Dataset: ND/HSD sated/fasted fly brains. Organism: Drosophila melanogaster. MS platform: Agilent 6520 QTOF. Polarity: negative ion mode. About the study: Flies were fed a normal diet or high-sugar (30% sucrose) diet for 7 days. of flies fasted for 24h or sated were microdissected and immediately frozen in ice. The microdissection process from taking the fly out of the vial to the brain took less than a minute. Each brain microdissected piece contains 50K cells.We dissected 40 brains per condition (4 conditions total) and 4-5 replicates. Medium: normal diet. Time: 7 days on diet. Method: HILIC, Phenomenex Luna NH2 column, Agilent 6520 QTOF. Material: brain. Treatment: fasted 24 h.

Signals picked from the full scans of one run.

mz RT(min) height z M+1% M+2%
806.002 12.37 8.9e3 - - -
469.065 12.37 5.7e3 - - -
304.982 12.37 4.7e3 - - -
222.979 12.37 3.2e3 - - -
551.060 12.37 3.0e3 - - -
386.983 12.44 5.6e3 - - -
387.066 12.46 1.3e4 - - -
345.057 12.46 8.7e3 - - -
218.146 12.47 2.9e3 - - -
427.056 12.49 5.2e3 - - -
181.052 12.49 3.0e3 - - -
451.016 12.49 2.9e3 - - -
493.025 12.51 4.8e3 - - -
411.027 12.52 8.4e3 - - -
575.023 12.52 3.3e3 - - -
369.018 12.54 3.3e3 1 13 -
287.016 12.54 2.8e3 - - -
247.024 12.56 7.0e3 - - -
304.982 12.67 4.3e3 - - -
469.063 12.67 3.9e3 - - -
154.103 12.67 2.7e3 - - -
321.016 12.67 2.6e3 - - -
141.058 12.69 8.9e4 - - -
305.064 12.69 1.2e4 - - -
223.063 12.69 7.4e3 - - -
427.055 12.69 4.6e3 - - -
181.051 12.69 3.7e3 - - -
119.009 12.69 3.1e3 - - -
363.019 12.69 2.9e3 - - -
188.982 12.69 2.6e3 - - -
247.024 12.71 9.2e3 - - -
177.025 12.71 7.2e3 - - -
451.016 12.71 4.0e3 - - -
533.012 12.71 3.6e3 - - -
173.000 12.71 3.2e3 - - -
468.979 12.71 2.9e3 - - -
352.986 12.71 2.7e3 - - -
532.979 12.76 3.0e3 1 19 -
450.975 12.79 4.2e3 - - -
59.015 12.84 1.9e4 - - -
410.986 12.84 1.0e4 - - -
427.016 12.84 4.0e3 - - -
434.947 12.84 4.0e3 - - -
263.011 12.84 3.5e3 - - -
141.016 12.86 9.3e4 - - -
328.983 12.86 1.3e4 - - -
286.972 12.86 5.3e3 - - -
154.061 12.86 3.3e3 - - -
368.975 12.87 6.7e3 - - -
246.980 12.97 1.2e4 - - -
805.985 13.02 2.9e4 1 15 -
1040.038 13.02 2.4e4 1 24 -
999.920 13.02 8.4e3 1 22 100
119.036 13.02 7.3e3 - - -
982.998 13.02 4.4e3 1 24 -
352.944 13.06 4.2e3 - - -
270.940 13.07 3.4e3 - - -
198.965 13.16 3.2e3 - - -
294.903 13.29 3.5e3 - - -
176.983 13.32 1.2e4 - - -
204.969 13.34 3.5e3 - - -
173.103 13.66 3.8e3 - - -
188.939 13.94 7.1e3 - - -
204.913 13.96 2.6e3 - - -
254.958 13.99 2.7e3 - - -
173.104 14.11 6.2e3 - - -
978.985 14.12 3.4e3 2 89 -
207.069 14.14 3.1e3 - - -
964.969 14.31 3.6e3 2 95 -
194.939 14.32 3.2e3 - - -
254.960 14.34 3.0e3 - - -
980.019 14.84 4.3e5 1 21 4
805.986 14.84 6.6e4 1 17 -
1040.042 14.84 4.4e4 1 27 -
119.036 14.84 2.2e4 1 8 -
999.923 14.84 1.7e4 1 22 98
955.972 14.84 1.7e4 1 21 34
982.998 14.84 1.3e4 1 18 -
966.001 14.84 1.2e4 1 80 17
705.991 14.84 7.8e3 - - -
880.023 14.84 3.8e3 - - -
691.977 14.84 3.5e3 - - -
996.012 14.84 3.3e3 - - -
1030.013 14.84 3.0e3 - - -
981.020 15.44 5.6e4 - - -
805.987 15.44 4.0e4 1 17 -
1040.041 15.44 2.9e4 1 24 -
999.923 15.44 1.2e4 1 18 100
119.036 15.44 9.2e3 - - -
982.997 15.44 8.5e3 1 20 -
966.002 15.44 8.3e3 1 71 -
705.990 15.44 4.1e3 - - -
957.970 15.44 3.7e3 - - -
169.986 15.69 4.4e3 - - -
287.049 15.71 2.7e3 - - -
132.030 15.72 3.3e4 1 5 1
154.012 15.72 7.7e3 - - -
146.046 15.91 1.3e4 1 6 -
540.054 15.92 1.0e4 1 21 -
168.028 15.92 2.6e3 - - -
662.101 15.94 5.7e3 - - -
207.069 16.12 2.8e3 - - -
138.941 16.32 4.0e3 - - -
204.913 16.32 2.6e3 - - -
132.936 16.42 3.6e3 - - -
805.986 16.47 3.9e4 1 17 3
1040.039 16.47 3.5e4 1 27 -
119.036 16.47 1.4e4 - - -
1001.920 16.47 1.2e4 1 17 -
982.996 16.47 1.1e4 1 18 -
999.921 16.47 1.1e4 1 20 -
955.972 16.47 1.1e4 1 19 37
966.002 16.47 8.6e3 1 77 15
705.991 16.47 3.8e3 - - -
220.887 16.47 3.3e3 - - -
292.891 16.49 3.2e3 - - -
293.081 16.84 3.1e3 1 15 -
274.103 17.07 4.8e3 1 23 -
274.105 17.09 5.2e3 1 21 -
140.012 17.34 3.3e3 - - -
172.958 17.47 3.1e4 - - -
210.916 17.47 3.0e3 - - -
155.947 17.47 2.8e3 - - -
154.947 17.49 2.2e4 - - -
156.946 17.49 2.6e3 - - -
174.956 17.64 3.2e3 - - -
980.017 17.67 3.0e5 1 22 5
805.985 17.67 4.9e4 1 16 3
1040.039 17.67 3.4e4 1 26 -
119.035 17.67 1.8e4 1 6 -
999.920 17.67 1.2e4 1 20 93
955.970 17.67 1.1e4 1 23 40
982.997 17.67 1.0e4 1 22 -
966.000 17.67 1.0e4 1 69 13
705.990 17.67 5.6e3 - - -
880.022 17.67 3.0e3 1 26 -
691.975 17.67 2.7e3 - - -
136.937 17.72 5.8e3 - - -
210.922 17.91 3.3e3 - - -
173.957 17.97 3.7e3 - - -
292.891 17.99 9.2e3 - - -
980.018 18.16 2.4e5 1 22 -
805.985 18.16 3.5e4 1 18 3
1040.040 18.16 2.0e4 - - -
119.036 18.16 1.2e4 - - -
955.972 18.16 9.9e3 1 17 37
965.999 18.16 7.7e3 - - -
982.996 18.16 7.1e3 1 22 -
705.992 18.16 4.1e3 - - -
560.139 18.21 3.8e3 1 25 11
370.868 18.21 3.1e3 - - -
364.889 18.41 4.1e3 - - -
306.077 18.42 1.5e4 - - -
210.927 18.42 2.7e3 - - -
310.901 18.44 5.3e3 - - -
232.924 18.47 2.6e4 - - -
286.912 18.47 9.3e3 1 17 51
234.922 18.49 3.5e3 - - -
208.934 18.62 5.0e3 1 13 47
233.924 18.66 4.8e3 - - -
248.973 18.72 5.5e3 - - -
291.086 18.74 7.7e3 - - -
336.898 18.74 6.5e3 1 27 -
329.031 18.76 1.7e4 1 16 -
396.865 18.76 5.2e3 1 32 22
474.842 18.76 4.1e3 1 40 30
351.012 18.76 3.8e3 - - -
258.921 18.77 3.3e3 - - -
275.089 18.77 2.9e3 - - -
188.056 18.81 9.9e3 1 10 -
344.005 18.82 8.1e3 1 12 -
114.020 18.87 8.1e3 - - -
174.041 18.89 3.9e5 1 9 2
130.051 18.89 6.6e4 1 7 -
196.022 18.89 9.6e3 1 13 -
156.030 18.89 6.7e3 - - -
371.070 18.89 5.0e3 - - -
211.996 18.89 4.5e3 - - -
112.040 18.89 3.3e3 - - -
71.015 18.89 2.9e3 - - -
132.032 18.89 2.7e3 - - -
115.004 18.91 7.5e3 - - -
88.041 18.92 7.9e3 1 7 -
117.028 19.02 5.7e3 - - -
137.037 19.04 5.1e4 - - -
172.968 19.04 2.7e4 - - -
154.958 19.04 1.8e4 - - -
119.029 19.04 1.6e4 - - -
133.025 19.04 9.6e3 - - -
74.034 19.04 3.1e3 - - -
116.973 19.04 2.7e3 - - -
174.966 19.04 2.7e3 - - -
207.081 19.04 2.6e3 - - -
119.036 19.06 1.6e4 - - -
241.012 19.07 6.5e3 - - -
396.879 19.09 3.1e3 - - -
318.989 19.11 3.1e3 1 14 -
531.100 19.12 2.6e3 - - -
265.054 19.14 5.1e4 - - -
264.050 19.14 3.4e3 - - -
343.030 19.16 6.9e3 - - -
421.008 19.16 5.9e3 - - -
259.032 19.16 3.9e3 - - -
498.984 19.16 3.3e3 - - -
96.980 19.16 3.3e3 - - -
172.962 19.24 2.4e4 - - -
130.055 19.24 4.6e3 - - -
336.901 19.26 7.5e3 - - -
292.895 19.26 5.4e3 - - -
474.844 19.26 2.9e3 1 38 28
310.907 19.26 2.8e3 - - -
174.960 19.26 2.6e3 - - -
606.078 19.27 1.1e4 1 23 -
232.929 19.27 1.0e4 - - -
288.950 19.34 4.1e3 1 16 -
136.938 19.34 4.0e3 - - -
565.049 19.36 6.7e3 1 18 7
292.891 19.37 5.0e3 1 24 21
286.915 19.37 2.8e3 - - -
154.949 19.39 1.6e4 - - -
258.923 19.39 3.6e3 - - -
310.903 19.41 2.6e3 - - -
502.010 19.46 1.1e4 1 22 21
579.985 19.46 4.5e3 1 31 -
517.026 19.46 2.6e3 - - -
346.057 19.47 1.2e5 1 13 3
361.076 19.47 2.4e4 - - -
424.033 19.47 1.1e4 - - -
368.038 19.47 6.2e3 1 15 -
360.072 19.47 3.0e3 - - -
406.023 19.47 2.9e3 - - -
384.011 19.47 2.7e3 - - -
291.085 19.49 7.5e3 - - -
693.120 19.49 3.5e3 1 33 -
444.033 19.51 1.3e4 1 14 -
466.014 19.51 4.1e3 1 15 -
459.053 19.52 3.3e3 - - -
284.979 19.57 2.7e3 - - -
187.002 19.57 2.7e3 - - -
980.017 19.61 4.0e5 1 23 4
121.031 19.61 1.5e5 1 9 1
805.984 19.61 6.0e4 1 18 -
1040.036 19.61 4.7e4 1 24 -
955.971 19.61 1.6e4 1 19 39
999.920 19.61 1.5e4 1 23 99
982.994 19.61 1.4e4 - - -
119.036 19.61 1.4e4 - - -
965.998 19.61 1.4e4 1 74 17
77.041 19.61 9.1e3 1 10 -
705.990 19.61 7.5e3 - - -
880.022 19.61 3.7e3 - - -
691.977 19.61 2.8e3 - - -
165.020 19.62 1.4e5 1 9 1
216.929 19.79 7.5e3 - - -
334.878 19.84 3.9e3 - - -
232.909 19.87 3.3e3 - - -
194.947 19.91 6.3e3 - - -
314.893 19.91 5.8e3 - - -
198.918 19.91 3.5e3 - - -
176.938 19.92 7.4e3 - - -
254.915 19.96 5.3e3 - - -
236.904 19.97 6.7e3 - - -
356.850 19.97 2.7e3 - - -
314.887 20.01 7.4e3 - - -
330.896 20.01 3.2e3 - - -
232.914 20.04 3.0e3 - - -
296.872 20.07 4.3e3 - - -
434.817 20.11 4.1e3 - - -
476.831 20.14 3.0e3 1 40 40
356.845 20.14 3.0e3 - - -
174.947 20.16 3.1e4 - - -
234.913 20.16 1.7e4 1 11 -
312.891 20.16 1.3e4 - - -
252.924 20.16 1.0e4 1 9 -
314.883 20.16 8.5e3 - - -
374.848 20.16 6.1e3 - - -
390.867 20.16 5.3e3 - - -
372.858 20.16 5.0e3 - - -
330.900 20.16 4.9e3 1 19 -
338.888 20.16 4.2e3 - - -
292.888 20.16 2.9e3 1 24 -
392.857 20.16 2.8e3 1 19 -
408.878 20.16 2.7e3 1 19 29
450.835 20.16 2.6e3 1 19 -
232.920 20.17 3.5e3 1 13 -
291.083 20.19 7.7e3 1 12 -
121.030 20.26 1.2e5 1 8 1
165.020 20.26 1.1e5 1 9 1
77.041 20.26 8.5e3 1 9 -
187.001 20.27 2.8e3 - - -
386.033 20.32 5.3e3 1 16 9
611.144 20.39 2.5e4 1 26 14
633.125 20.39 3.3e3 1 31 -
272.882 20.42 7.2e3 1 21 21
194.908 20.42 5.6e3 - - -
350.859 20.42 3.0e3 - - -
643.117 20.49 3.5e3 1 30 -
258.921 20.59 2.7e3 - - -
362.051 20.62 1.4e4 1 16 -
502.997 21.07 2.8e3 - - -
347.041 21.09 1.5e4 - - -
258.922 21.37 4.1e3 - - -
122.033 21.47 3.3e3 1 15 -
175.045 21.57 4.3e3 - - -
197.040 21.72 1.2e5 1 1 2
378.991 21.72 2.9e4 1 14 10
116.026 21.72 1.7e4 - - -
301.014 21.72 1.5e4 1 7 6
191.020 21.72 1.4e4 - - -
456.968 21.72 6.2e3 1 20 16
372.971 21.72 4.6e3 1 21 -
300.017 21.72 4.0e3 - - -
134.036 21.72 3.8e3 - - -
196.036 21.72 3.2e3 - - -
377.994 21.74 8.4e3 - - -
122.034 21.84 4.1e3 1 12 -
337.898 21.84 3.7e3 - - -
156.947 21.84 3.5e3 - - -
337.901 22.02 3.0e3 - - -
167.978 22.17 4.2e3 - - -
245.956 22.19 2.8e3 - - -
323.933 22.21 5.7e3 1 11 -
401.909 22.21 3.1e3 1 24 12
338.896 22.31 3.5e3 - - -
194.939 22.69 4.3e3 - - -
426.022 22.72 1.2e4 1 14 -
441.041 22.74 1.2e4 - - -
440.040 22.74 2.7e3 - - -
234.918 22.76 6.2e3 1 12 10
155.947 22.76 4.7e3 - - -
156.946 22.76 4.1e3 - - -
172.958 22.77 6.5e4 - - -
232.925 22.77 2.1e4 - - -
173.958 22.77 6.9e3 - - -
312.897 22.77 4.1e3 - - -
136.937 22.79 1.1e4 - - -
116.963 22.79 3.5e3 - - -
294.887 22.81 3.1e3 - - -
293.890 22.81 2.7e3 - - -
175.043 22.82 7.0e3 - - -
210.919 22.82 3.9e3 - - -
208.935 22.82 3.5e3 - - -
119.036 22.84 3.6e3 - - -
233.924 22.84 3.5e3 - - -
207.069 22.89 3.1e3 - - -
210.919 23.14 3.1e3 - - -
234.919 23.44 5.2e3 - - -
210.920 23.46 3.0e3 - - -
294.888 23.46 3.0e3 1 21 -
293.891 23.46 2.9e3 - - -
207.070 23.46 2.9e3 - - -
207.070 23.86 3.1e3 - - -
210.919 24.30 3.0e3 - - -
337.899 24.85 6.0e3 - - -
210.921 25.07 3.0e3 - - -
294.888 25.19 2.6e3 - - -
337.899 25.62 5.4e3 - - -
155.948 25.84 3.9e3 - - -
232.924 25.90 2.0e4 - - -
414.874 25.90 5.1e3 - - -
155.946 25.90 4.9e3 - - -
156.947 25.90 3.9e3 - - -
207.069 25.90 3.1e3 - - -
210.917 25.92 3.1e3 - - -
210.920 25.94 2.9e3 - - -
210.920 26.64 3.5e3 - - -
173.958 26.65 7.9e3 - - -
210.924 26.65 3.7e3 - - -
207.070 26.65 3.6e3 - - -
270.882 26.65 2.7e3 - - -
172.959 26.67 7.9e4 - - -
136.938 26.67 1.3e4 - - -
395.869 26.67 5.8e3 - - -
155.948 26.67 5.5e3 - - -
234.920 26.67 4.7e3 1 15 -
312.900 26.69 3.7e3 1 17 -
274.881 26.70 3.7e3 - - -
258.922 26.77 1.0e4 - - -
370.869 26.77 4.9e3 - - -
194.940 26.77 3.2e3 - - -
154.948 26.79 5.3e4 - - -
232.925 26.79 2.4e4 - - -
165.020 26.79 2.0e4 - - -
174.956 26.79 8.4e3 - - -
175.044 26.79 7.5e3 - - -
156.946 26.79 4.8e3 - - -
233.925 26.79 4.2e3 - - -
270.880 26.79 2.8e3 - - -
579.816 26.90 2.6e3 - - -
534.809 26.95 6.6e3 1 46 -
312.903 26.95 3.4e3 - - -
173.958 27.05 6.4e3 - - -
578.816 27.05 4.9e3 - - -
577.819 27.05 2.7e3 - - -
414.874 27.10 5.7e3 - - -
233.924 27.10 3.4e3 - - -
292.892 27.12 1.8e4 1 21 21
518.849 27.12 5.9e3 1 42 -
500.839 27.12 2.9e3 - - -
336.899 27.14 3.3e4 1 25 19
